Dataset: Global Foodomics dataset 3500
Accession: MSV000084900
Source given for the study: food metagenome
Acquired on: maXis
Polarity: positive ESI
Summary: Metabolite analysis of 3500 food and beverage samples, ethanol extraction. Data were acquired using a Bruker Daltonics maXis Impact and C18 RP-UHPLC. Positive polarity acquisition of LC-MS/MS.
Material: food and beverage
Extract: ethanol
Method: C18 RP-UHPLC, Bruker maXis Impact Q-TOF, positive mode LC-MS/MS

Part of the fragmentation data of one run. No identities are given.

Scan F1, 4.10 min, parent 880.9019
212.102/29.13
235.093/38.65
349.134/28.96
534.221/24.24
605.255/42.99
622.231/40.48
690.347/29.93
718.341/100.00
719.347/36.25
832.367/51.07

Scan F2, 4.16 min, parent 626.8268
170.081/24.24
204.134/34.38
216.125/50.20
221.128/40.94
227.102/29.10
245.127/29.22
269.151/29.03
326.172/34.20
623.030/47.75
624.034/100.00

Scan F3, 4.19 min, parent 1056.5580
284.124/37.40
397.208/45.09
496.277/23.99
610.320/20.37
625.320/20.80
709.387/18.15
838.430/13.62
843.446/97.51
844.450/47.09
1056.558/100.00

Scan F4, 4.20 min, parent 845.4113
183.149/100.00
188.070/13.65
205.097/19.79
211.145/74.46
318.177/15.70
415.234/61.43
416.239/26.32
546.274/11.15
743.361/14.03
845.413/76.17

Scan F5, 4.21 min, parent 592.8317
150.092/26.32
198.112/50.24
212.127/67.38
216.123/91.75
233.128/29.25
234.134/48.44
261.124/36.21
263.174/72.71
293.185/23.18
311.197/100.00

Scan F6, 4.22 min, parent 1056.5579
284.124/40.01
369.212/20.61
397.208/49.68
496.275/32.96
610.319/25.29
625.317/21.02
709.387/22.33
843.446/100.00
844.449/46.24
1056.557/92.92

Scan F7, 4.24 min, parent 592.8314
136.075/31.76
198.113/50.78
212.126/92.77
216.121/82.03
230.139/28.47
233.131/28.27
261.123/25.20
263.176/57.23
311.197/100.00
405.731/34.74

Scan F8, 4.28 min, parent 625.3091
475.992/3.13
477.989/5.71
540.005/13.18
558.018/4.81
622.029/100.00
623.032/24.78

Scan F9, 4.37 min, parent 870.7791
120.079/8.12
239.068/10.93
244.128/44.09
245.132/10.14
341.182/100.00
342.186/19.46
367.229/7.81
395.227/8.62
467.142/12.31
485.153/14.58

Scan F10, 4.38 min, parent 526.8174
155.083/49.46
183.148/100.00
211.143/33.06
342.202/87.74
342.707/30.22
390.731/72.02
404.728/93.26
405.227/44.75
410.252/37.30
467.270/35.77

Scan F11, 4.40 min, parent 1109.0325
183.149/19.95
211.143/31.88
212.103/41.04
415.233/100.00
416.236/20.43
737.385/11.99
950.960/41.94
951.460/32.81
951.962/19.73
1109.032/52.54

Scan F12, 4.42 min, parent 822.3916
209.088/8.86
217.134/7.93
226.157/12.19
233.096/16.67
245.131/7.00
246.098/6.56
263.138/100.00
264.139/17.16
359.131/7.98
392.182/8.64

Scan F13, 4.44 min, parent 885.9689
86.098/10.71
129.103/13.88
183.150/48.14
203.140/10.43
211.145/34.91
258.110/24.13
284.124/18.79
300.192/100.00
301.195/16.77
371.195/12.30

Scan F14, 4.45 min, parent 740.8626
70.067/10.95
166.086/11.51
185.093/15.37
217.133/28.64
226.154/30.42
233.095/23.93
245.127/14.07
263.139/100.00
264.142/17.87
714.385/13.31

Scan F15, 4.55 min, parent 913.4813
86.098/13.46
157.134/30.69
183.149/35.18
185.128/31.88
203.139/13.43
211.143/30.57
284.125/12.27
300.192/100.00
301.195/12.82
413.238/15.52

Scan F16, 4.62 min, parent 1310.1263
211.144/15.87
415.234/60.30
416.237/14.90
534.221/11.98
546.276/11.21
605.255/28.20
690.346/17.43
718.338/43.53
719.341/15.84
1310.124/100.00

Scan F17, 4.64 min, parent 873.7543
183.150/71.04
188.070/81.79
205.096/51.90
211.145/33.15
212.102/26.25
318.181/28.27
415.234/100.00
416.236/21.17
605.257/31.62
718.341/59.77

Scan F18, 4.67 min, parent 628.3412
150.058/60.79
171.148/41.19
199.108/32.96
227.102/57.42
249.126/26.34
342.181/41.63
455.264/50.54
475.222/27.76
583.324/100.00
584.327/38.04

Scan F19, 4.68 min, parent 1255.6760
342.182/15.56
475.222/27.49
583.325/70.02
584.331/16.72
781.460/79.93
782.465/30.37
1057.538/96.19
1058.541/55.32
1059.539/22.33
1255.677/100.00

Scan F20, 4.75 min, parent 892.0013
136.076/86.28
169.135/24.71
181.097/43.65
183.149/22.08
197.127/29.54
292.129/100.00
342.242/31.88
421.172/52.73
681.418/30.05
892.005/63.67

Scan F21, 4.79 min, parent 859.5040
169.133/65.67
197.128/46.51
230.113/54.64
258.108/71.73
615.871/34.33
730.952/46.88
731.455/43.63
850.499/38.94
850.999/45.19
859.504/100.00

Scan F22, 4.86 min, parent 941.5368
136.076/65.28
181.097/41.48
197.129/23.85
211.144/19.59
292.129/100.00
421.172/72.07
441.308/28.69
730.953/23.47
825.952/19.04
941.536/87.45

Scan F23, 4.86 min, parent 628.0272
86.098/23.28
136.075/100.00
169.133/23.78
181.097/54.44
183.150/20.02
197.128/17.03
231.170/27.39
275.101/18.81
292.129/69.53
421.173/35.21

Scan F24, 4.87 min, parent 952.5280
136.074/26.99
197.127/13.94
217.134/12.40
226.117/10.43
296.199/13.52
340.163/12.51
342.182/14.16
365.216/13.36
583.326/12.72
952.527/100.00

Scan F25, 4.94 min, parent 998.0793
136.075/28.34
249.160/39.70
258.108/48.95
277.155/29.71
292.129/21.63
314.170/25.20
405.214/73.54
441.308/36.79
534.256/67.72
998.079/100.00

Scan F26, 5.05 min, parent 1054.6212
136.076/63.48
227.175/60.06
258.109/32.01
292.129/83.79
421.171/58.98
441.307/42.33
518.297/31.93
647.342/78.66
648.341/30.20
1054.622/100.00

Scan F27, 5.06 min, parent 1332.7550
441.306/74.46
730.953/100.00
731.453/81.79
888.042/66.50
888.546/54.20
1151.691/93.26
1152.699/49.63
1289.377/52.98
1289.705/49.41
1332.753/53.17

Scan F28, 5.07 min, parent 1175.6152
120.082/12.10
136.075/8.10
203.102/21.04
216.098/9.70
231.097/21.30
244.129/40.06
341.182/100.00
342.184/23.49
533.221/9.91
673.346/8.45

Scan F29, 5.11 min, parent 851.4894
169.134/60.94
183.149/37.77
211.145/37.35
231.170/53.12
338.134/54.79
409.207/55.47
437.202/100.00
438.207/20.95
441.306/35.82
550.286/33.20

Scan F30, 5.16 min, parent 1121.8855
120.081/61.72
136.076/76.61
169.134/98.68
197.129/92.24
213.159/71.00
231.171/69.04
310.213/81.25
441.307/73.05
730.955/100.00
731.453/71.00
